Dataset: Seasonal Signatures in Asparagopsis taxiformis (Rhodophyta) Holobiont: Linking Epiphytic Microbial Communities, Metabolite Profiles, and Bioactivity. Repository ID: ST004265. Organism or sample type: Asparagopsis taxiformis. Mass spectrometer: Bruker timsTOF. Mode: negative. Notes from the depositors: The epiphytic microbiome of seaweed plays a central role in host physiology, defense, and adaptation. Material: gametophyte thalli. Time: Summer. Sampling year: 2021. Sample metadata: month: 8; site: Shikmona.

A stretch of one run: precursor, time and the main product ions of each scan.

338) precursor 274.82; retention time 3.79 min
120.91 1000

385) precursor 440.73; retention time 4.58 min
113.99 277, 114.98 538, 186.97 470, 250.75 193, 252.75 1000, 254.75 508, 270.82 155, 272.82 292, 334.89 220

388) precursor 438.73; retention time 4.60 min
113.99 563, 114.98 1000, 185.52 167, 186.97 531, 206.90 116, 248.75 132, 250.75 795, 250.77 135, 250.99 116, 252.75 591, 268.82 120, 334.90 148, 438.73 192

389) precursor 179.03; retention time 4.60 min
120.02 1000

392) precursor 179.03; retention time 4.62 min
120.02 843, 179.03 1000

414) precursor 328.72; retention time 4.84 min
288.89 1000

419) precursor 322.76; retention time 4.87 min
126.91 1000

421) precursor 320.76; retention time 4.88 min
126.90 1000, 261.06 455

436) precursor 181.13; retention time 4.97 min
180.84 1000

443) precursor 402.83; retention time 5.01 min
126.91 1000, 402.84 661

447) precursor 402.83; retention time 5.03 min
126.90 1000, 402.83 744

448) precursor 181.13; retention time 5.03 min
180.84 1000

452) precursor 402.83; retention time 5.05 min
126.91 1000, 402.83 842

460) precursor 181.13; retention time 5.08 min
180.84 1000

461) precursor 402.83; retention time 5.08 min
126.91 1000, 181.59 63, 261.06 70, 402.84 657

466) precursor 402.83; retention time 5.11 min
126.91 1000, 402.83 975

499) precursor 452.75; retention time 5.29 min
112.98 130, 160.84 598, 162.84 468, 250.75 266, 322.76 116, 374.67 208, 379.76 243, 380.76 1000, 381.76 153, 382.76 162, 386.87 116, 452.74 133

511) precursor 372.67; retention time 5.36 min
126.91 100, 158.84 222, 160.84 1000, 162.84 361

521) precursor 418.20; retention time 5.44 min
126.90 1000, 148.06 564, 163.09 805, 190.10 925, 201.11 346, 418.19 519

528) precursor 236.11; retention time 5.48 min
192.11 1000

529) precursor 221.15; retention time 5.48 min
221.15 1000

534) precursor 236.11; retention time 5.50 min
177.09 1000, 192.12 606, 218.10 803

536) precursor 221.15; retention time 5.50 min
221.16 1000

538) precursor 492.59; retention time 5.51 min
126.91 1000, 174.84 886

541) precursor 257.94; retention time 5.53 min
257.94 1000

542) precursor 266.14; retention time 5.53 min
148.21 124, 153.01 232, 166.16 181, 167.14 127, 170.76 111, 176.15 789, 194.15 111, 204.91 141, 206.16 138, 238.15 322, 266.14 1000

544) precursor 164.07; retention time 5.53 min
121.05 1000

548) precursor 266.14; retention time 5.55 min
110.97 64, 153.01 120, 166.16 48, 176.14 762, 177.15 140, 238.14 126, 266.14 1000, 266.17 51

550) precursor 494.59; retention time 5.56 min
103.00 291, 126.91 1000

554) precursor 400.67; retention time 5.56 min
126.90 1000
